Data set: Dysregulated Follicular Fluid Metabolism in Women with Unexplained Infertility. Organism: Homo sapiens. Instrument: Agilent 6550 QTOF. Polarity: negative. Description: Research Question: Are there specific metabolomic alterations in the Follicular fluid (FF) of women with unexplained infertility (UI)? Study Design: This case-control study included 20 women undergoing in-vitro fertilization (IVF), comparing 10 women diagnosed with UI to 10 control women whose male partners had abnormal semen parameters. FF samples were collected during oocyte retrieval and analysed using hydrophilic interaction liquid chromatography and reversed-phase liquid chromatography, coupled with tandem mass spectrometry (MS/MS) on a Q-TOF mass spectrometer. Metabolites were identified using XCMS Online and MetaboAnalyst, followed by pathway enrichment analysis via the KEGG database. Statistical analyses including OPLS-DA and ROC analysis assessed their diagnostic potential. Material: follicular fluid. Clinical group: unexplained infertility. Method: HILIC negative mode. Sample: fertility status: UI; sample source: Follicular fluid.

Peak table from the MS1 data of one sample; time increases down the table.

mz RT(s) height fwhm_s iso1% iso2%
480.989 1243 1.6e3 30 - -
366.982 1243 1.4e3 22 - -
835.011 1243 1.4e3 84 - -
552.993 1243 1.4e3 24 - -
711.003 1243 1.3e3 97 - -
450.981 1243 1.3e3 30 - -
819.012 1243 1.2e3 68 - -
751.009 1243 1.2e3 164 - -
562.992 1243 1.1e3 38 - -
701.005 1243 1.1e3 110 - -
506.994 1243 1.1e3 39 - -
540.994 1243 1.1e3 18 - -
898.022 1243 1.1e3 21 - -
488.985 1243 1.0e3 34 - -
892.024 1243 9.7e2 36 - -
416.993 1243 9.1e2 39 - -
633.000 1243 8.8e2 50 - -
410.989 1243 8.8e2 22 - -
978.030 1243 8.7e2 91 - -
890.024 1243 8.3e2 34 - -
338.986 1246 2.4e3 40 - -
332.993 1246 2.4e3 32 - -
382.990 1246 1.6e3 38 - -
340.983 1246 1.6e3 29 - -
446.997 1246 1.5e3 50 - -
414.995 1246 1.4e3 45 - -
628.997 1246 1.4e3 128 - -
398.985 1246 1.4e3 18 - -
887.016 1246 1.3e3 101 - -
885.018 1246 1.3e3 92 - -
691.002 1246 1.3e3 81 - -
462.992 1246 1.2e3 43 - -
671.007 1246 1.2e3 134 - -
574.999 1246 1.2e3 49 - -
442.992 1246 1.2e3 37 - -
594.996 1246 1.2e3 49 - -
755.007 1246 1.2e3 151 - -
825.013 1246 1.2e3 112 - -
478.997 1246 1.1e3 61 - -
306.981 1246 1.1e3 17 - -
